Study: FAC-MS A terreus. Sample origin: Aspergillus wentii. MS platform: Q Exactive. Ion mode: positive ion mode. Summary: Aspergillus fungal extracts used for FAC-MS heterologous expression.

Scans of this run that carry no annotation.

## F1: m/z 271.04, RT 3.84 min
62.982:3 90.977:6 104.992:100 116.992:30 135.003:10 165.013:5 202.886:7 203.052:25

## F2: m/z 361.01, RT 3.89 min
62.982:5 90.977:8 104.993:100 105.996:2 116.992:17 135.003:3 140.068:11 156.042:4 164.930:3 172.980:10 180.894:3 180.904:18 185.057:4 240.967:8

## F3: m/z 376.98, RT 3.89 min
78.956:8 104.993:20 120.966:100 132.966:7 144.987:19 196.877:11 205.008:8 214.166:30 223.019:10 241.029:27 256.176:16 275.150:13 340.197:16 358.207:12

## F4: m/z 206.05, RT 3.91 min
86.097:82 122.924:17 146.972:100 164.930:29

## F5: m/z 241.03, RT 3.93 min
62.982:7 78.956:7 104.992:26 120.966:100 120.987:4 132.966:8 144.987:41 150.976:3 156.987:9 157.083:3 180.903:3 205.008:8 223.018:7 241.029:5

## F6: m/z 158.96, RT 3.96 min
74.097:20 90.977:100 100.076:3 114.051:3 132.061:2 140.068:13

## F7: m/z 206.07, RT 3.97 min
67.016:3 80.948:6 86.097:52 104.992:6 122.925:3 126.089:8 146.972:92 147.003:3 164.930:10 206.071:100

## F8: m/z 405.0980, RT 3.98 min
62.982:3 96.922:3 104.992:100 116.992:41 135.003:18 157.083:38 164.930:6 165.013:10 207.024:4 222.019:3 225.034:8

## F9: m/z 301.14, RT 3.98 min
80.948:27 96.922:95 104.993:16 140.068:13 164.920:12 164.930:44 175.058:6 180.904:37 186.912:100 196.878:18 204.922:5 245.078:7 254.899:8 301.141:58

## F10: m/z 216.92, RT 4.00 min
80.948:100 90.977:17 118.086:4 175.058:25 176.061:2 180.904:4

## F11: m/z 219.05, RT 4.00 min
82.945:63 90.977:12 118.086:14 133.037:3 146.069:4 191.059:2 219.047:100

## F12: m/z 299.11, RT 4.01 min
104.993:3 112.896:3 144.987:5 156.042:4 164.930:4 180.903:5 205.008:2 211.057:12 214.006:2 223.019:4 225.073:5 241.029:9 271.078:7 299.109:100

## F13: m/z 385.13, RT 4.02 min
96.922:3 112.896:11 202.886:3 203.052:8 204.056:4 205.068:100 206.045:11 206.071:6 270.873:2

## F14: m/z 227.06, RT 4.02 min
62.982:6 90.977:100 104.993:20 105.996:5 116.992:8 119.008:7 131.008:4 143.008:6 164.930:13 180.904:8 185.042:22 187.057:5 209.039:5 227.063:14

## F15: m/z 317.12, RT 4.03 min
96.922:81 112.048:12 112.896:89 140.068:23 143.031:63 164.930:38 180.904:64 186.912:27 196.878:36 202.068:29 202.886:50 228.047:27 245.074:25 257.074:100

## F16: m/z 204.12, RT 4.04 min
60.081:18 85.029:100 86.032:3 144.102:3 145.049:13 186.912:3 204.123:62

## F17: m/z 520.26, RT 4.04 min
90.977:9 104.993:18 112.896:12 139.915:7 158.922:8 180.904:8 196.878:9 203.052:21 205.068:100 227.050:28 241.029:7 372.223:8 502.250:7 520.261:27

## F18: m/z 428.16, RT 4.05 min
104.993:16 139.915:19 180.904:46 206.046:83 221.089:15 234.121:13 245.074:61 264.131:13 266.111:33 308.121:13 348.152:25 384.173:16 410.153:11 428.164:100

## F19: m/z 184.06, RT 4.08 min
60.082:3 69.034:20 83.050:5 85.029:3 86.097:3 98.919:2 99.044:2 104.107:77 105.111:3 111.044:3 125.035:2 129.055:2 147.065:2 184.064:100

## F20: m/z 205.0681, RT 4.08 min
60.045:1 60.082:3 85.029:20 86.032:1 86.097:3 96.045:1 126.089:1 145.049:2 146.972:6 149.023:1 205.068:100

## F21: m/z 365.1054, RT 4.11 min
96.922:4 98.919:9 142.948:2 185.042:3 203.052:46 204.055:2 204.084:3 205.068:5 221.018:2 222.019:15 245.074:25 246.077:2 246.094:5 365.104:100

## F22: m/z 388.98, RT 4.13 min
123.941:96 146.972:5 180.904:4 203.052:5 205.068:12 206.046:100 206.071:10 207.049:6 208.041:5 223.063:4 225.043:3 245.074:10 288.093:6 304.066:4

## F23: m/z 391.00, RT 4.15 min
57.071:3 71.086:5 123.941:39 125.939:4 149.023:100 167.034:3 205.068:22 206.045:12 208.041:2 221.042:2 222.019:60

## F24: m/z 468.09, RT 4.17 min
107.967:100 112.896:4 139.915:9 164.930:8 196.878:5 203.052:61 204.056:3 206.045:4 222.019:5 245.074:14

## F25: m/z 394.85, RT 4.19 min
80.948:11 112.896:7 123.941:8 139.914:100 157.083:41 180.904:7 196.878:12 205.068:4 206.046:4 207.024:7 215.063:5 222.019:4 224.016:18 225.034:4

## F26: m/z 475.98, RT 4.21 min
107.967:2 123.941:39 125.939:4 142.948:11 180.904:3 196.878:7 205.068:9 206.045:16 208.041:7 208.918:3 222.019:100 245.074:2 257.003:7 391.133:3

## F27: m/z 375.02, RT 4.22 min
107.967:21 118.086:2 146.972:2 157.083:3 158.996:4 193.997:2 205.068:100 206.045:65 206.071:6 282.013:2

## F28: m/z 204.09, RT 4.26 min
60.045:9 60.081:18 85.029:100 86.032:3 96.045:4 97.029:3 126.055:2 144.065:5 144.102:4 145.049:12 149.023:5 187.071:3 204.087:4

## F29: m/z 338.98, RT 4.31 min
61.040:11 142.948:5 144.987:17 157.083:33 158.922:100 159.062:6 176.066:8 203.052:7 205.008:8 205.068:11 205.082:13 206.045:40 223.018:10 241.029:22

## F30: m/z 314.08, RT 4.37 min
91.055:100 92.058:12 149.023:41 150.026:6 180.904:3 283.059:11 296.073:10 314.084:11

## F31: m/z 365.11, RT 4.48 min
70.066:18 112.087:3 140.082:100 141.085:9 158.092:3 158.996:3 183.007:2 203.052:25 245.074:24 246.112:3 281.149:3 288.133:3 305.160:21 306.164:5

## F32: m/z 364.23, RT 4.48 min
70.066:16 112.087:3 140.082:100 141.085:5 158.092:3 158.996:5 180.904:3 203.052:13 245.074:14 246.112:3 263.139:3 288.133:4 305.160:23 306.164:4

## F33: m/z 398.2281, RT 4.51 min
180.904:3 203.052:4 205.068:5 206.045:5 219.047:32 281.149:100 282.153:13

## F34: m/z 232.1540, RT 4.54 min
60.081:11 73.065:3 85.029:100 86.032:3 89.060:3 118.086:2 135.101:3 144.102:3 173.081:18 214.143:5 232.154:46

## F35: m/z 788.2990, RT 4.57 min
205.068:30 206.046:37 222.019:36 245.074:11 281.149:28 367.119:35 385.129:100 398.124:20 407.113:23 428.135:8 442.151:61 455.914:9 522.192:8 529.183:20

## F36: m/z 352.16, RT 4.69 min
69.071:5 72.081:100 86.097:13 89.108:26 168.006:18 185.165:9 202.191:56 203.195:5 220.119:11 236.068:80 237.072:9 257.153:23 335.136:10 352.163:33

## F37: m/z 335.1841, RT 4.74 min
179.079:5 189.091:12 215.106:20 216.110:3 257.153:100 258.157:17 275.164:4

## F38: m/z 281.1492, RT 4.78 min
60.081:2 107.049:1 134.060:2 176.070:1 235.144:17 236.147:2 281.149:100

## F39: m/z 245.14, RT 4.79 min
60.082:9 85.029:100 86.097:5 99.044:3 115.087:6 144.102:2 151.075:2 181.097:5 187.096:24 203.052:4 205.068:3 205.082:2 209.128:10 227.138:4

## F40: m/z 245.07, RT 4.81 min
60.082:10 85.029:100 86.097:6 99.044:3 115.087:8 144.102:2 151.075:4 181.097:6 187.096:23 203.052:8 205.068:3 205.082:3 209.128:13 227.138:5

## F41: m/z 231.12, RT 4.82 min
60.081:11 85.029:100 144.102:3 173.081:20 231.120:16

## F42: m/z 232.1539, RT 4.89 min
60.082:11 85.029:100 86.032:3 144.102:3 173.081:17 232.154:43

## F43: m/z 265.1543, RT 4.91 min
60.082:1 132.081:1 219.149:20 220.152:2 265.154:100

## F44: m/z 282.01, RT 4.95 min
60.081:11 107.049:3 134.060:13 176.070:6 235.144:100 236.147:16

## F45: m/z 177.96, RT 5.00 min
59.050:6 69.034:2 73.029:2 101.950:11 119.960:10 131.085:2 137.971:7 142.976:5 149.023:100 150.026:12 159.080:2 160.987:3

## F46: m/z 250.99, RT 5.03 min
59.050:20 120.057:18 149.023:100 150.026:5 152.047:14 161.096:6 162.099:12 163.075:5 177.054:8 223.111:5 223.976:19 233.080:5 241.987:96 250.987:32

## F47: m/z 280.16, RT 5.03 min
57.071:8 60.081:4 134.060:3 149.023:100 150.026:18 176.070:2 235.144:46

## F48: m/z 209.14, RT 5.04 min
59.050:17 74.061:6 89.060:11 103.076:18 103.983:2 121.994:4 126.999:27 127.999:3 133.086:3 145.009:100 146.010:10 163.020:12 168.025:5

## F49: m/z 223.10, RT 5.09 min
59.050:96 60.053:2 61.040:3 89.060:3 103.076:100 104.079:3 149.023:47 150.026:3 177.054:6

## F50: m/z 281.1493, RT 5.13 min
57.071:1 60.082:2 107.049:1 134.060:2 149.023:5 150.027:6 151.027:1 154.941:1 158.996:1 176.070:1 235.144:17 236.147:2 281.149:100

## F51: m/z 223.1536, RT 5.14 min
59.050:95 60.053:3 61.040:3 89.060:4 103.076:100 104.079:5 149.023:55 150.026:4 177.054:7

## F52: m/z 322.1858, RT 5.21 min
69.070:4 98.976:20 116.986:7 142.948:12 149.023:5 157.049:6 158.996:100 170.996:26 177.007:14 189.007:5 219.017:9 237.028:5 282.013:35 300.023:8

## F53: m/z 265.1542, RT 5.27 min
101.950:6 119.960:5 122.071:6 137.971:3 142.976:12 154.941:6 160.987:8 172.952:5 177.091:3 177.957:2 201.959:2 219.149:19 220.152:2 265.154:100

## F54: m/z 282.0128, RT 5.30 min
60.082:13 81.070:6 95.086:7 134.060:12 149.023:8 150.026:12 151.027:9 154.941:15 158.996:15 172.952:13 176.070:8 177.957:6 235.144:100 236.147:18

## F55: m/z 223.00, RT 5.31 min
59.050:77 61.040:3 88.076:2 89.060:3 103.076:83 104.079:2 149.023:100 150.026:5 177.054:14

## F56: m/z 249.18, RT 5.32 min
118.078:21 133.101:5 150.067:12 160.124:10 161.096:100 162.099:11 176.119:8 179.990:4 184.969:15 189.091:5 202.980:4 203.106:8 208.013:3 231.101:11

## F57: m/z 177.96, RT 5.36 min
59.050:5 73.029:3 101.950:15 119.960:17 131.085:2 137.971:11 142.976:8 149.023:100 150.026:12 159.080:3 160.987:5

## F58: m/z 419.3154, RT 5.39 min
57.071:17 71.086:39 85.102:19 149.023:100 150.026:7

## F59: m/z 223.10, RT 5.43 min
59.050:65 61.040:5 89.060:3 103.076:71 104.079:2 149.023:100 150.026:6 177.054:14

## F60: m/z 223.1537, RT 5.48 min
59.050:42 61.040:4 103.076:44 149.023:100 150.026:8 177.054:13
